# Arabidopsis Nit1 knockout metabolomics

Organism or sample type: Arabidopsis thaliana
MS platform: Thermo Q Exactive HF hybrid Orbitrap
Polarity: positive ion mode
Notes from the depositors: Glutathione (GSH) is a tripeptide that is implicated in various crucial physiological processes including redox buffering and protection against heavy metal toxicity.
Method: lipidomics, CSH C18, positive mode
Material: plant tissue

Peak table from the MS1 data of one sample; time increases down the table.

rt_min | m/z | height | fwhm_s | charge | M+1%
8.34 | 217.1953 | 4.0e5 | 3 | - | -
8.35 | 676.6042 | 1.8e6 | 4 | 1 | 42
8.35 | 850.6185 | 8.2e5 | 3 | 1 | 57
8.35 | 279.1453 | 3.8e5 | 18 | - | -
8.36 | 214.0743 | 6.0e5 | 17 | - | -
8.38 | 214.1011 | 1.4e6 | 7 | - | -
8.38 | 216.0949 | 9.9e5 | 27 | - | -
8.38 | 214.0318 | 4.1e5 | 8 | - | -
8.39 | 698.5885 | 3.9e6 | 3 | 1 | 51
8.40 | 1008.2941 | 3.3e6 | 4 | 1 | 74
8.40 | 245.3155 | 3.2e6 | 4 | - | -
8.40 | 245.0655 | 3.1e6 | 4 | - | -
8.40 | 245.5651 | 2.9e6 | 4 | 2 | 32
8.40 | 1007.2899 | 2.7e6 | 4 | - | -
8.40 | 1031.2912 | 2.5e6 | 4 | 1 | 95
8.40 | 981.3723 | 2.4e6 | 3 | - | -
8.40 | 245.3236 | 2.0e6 | 4 | - | -
8.40 | 245.0736 | 2.0e6 | 4 | - | -
8.40 | 245.5731 | 1.8e6 | 4 | 2 | 31
8.40 | 245.8149 | 1.7e6 | 4 | - | -
8.40 | 209.0811 | 1.4e6 | 2 | - | -
8.40 | 1051.3594 | 1.3e6 | 3 | 1 | 72
8.40 | 965.2552 | 1.3e6 | 3 | 1 | 90
8.40 | 1050.3582 | 1.2e6 | 4 | - | -
8.40 | 245.8230 | 1.1e6 | 4 | - | -
8.40 | 703.5435 | 7.2e5 | 2 | 1 | 26
8.40 | 1036.3418 | 4.8e5 | 3 | 1 | 83
8.40 | 981.3268 | 3.4e6 | 3 | - | -
8.40 | 409.3835 | 2.0e6 | 3 | 1 | 32
8.40 | 988.7838 | 5.3e5 | 2 | 2 | 134
8.43 | 131.1626 | 2.3e6 | 8 | - | -
8.43 | 714.6564 | 1.2e6 | 3 | 1 | 28
8.43 | 870.6678 | 1.1e6 | 4 | - | -
8.46 | 864.7061 | 2.7e6 | 4 | 1 | 54
8.46 | 869.6644 | 1.5e6 | 4 | - | -
8.46 | 141.0006 | 4.2e6 | 21 | - | -
8.46 | 658.6146 | 4.7e5 | 3 | 1 | 38
8.46 | 756.9945 | 3.9e5 | 4 | 2 | 85
8.47 | 214.1457 | 3.9e5 | 23 | - | -
8.48 | 886.6157 | 4.4e6 | 4 | 1 | 67
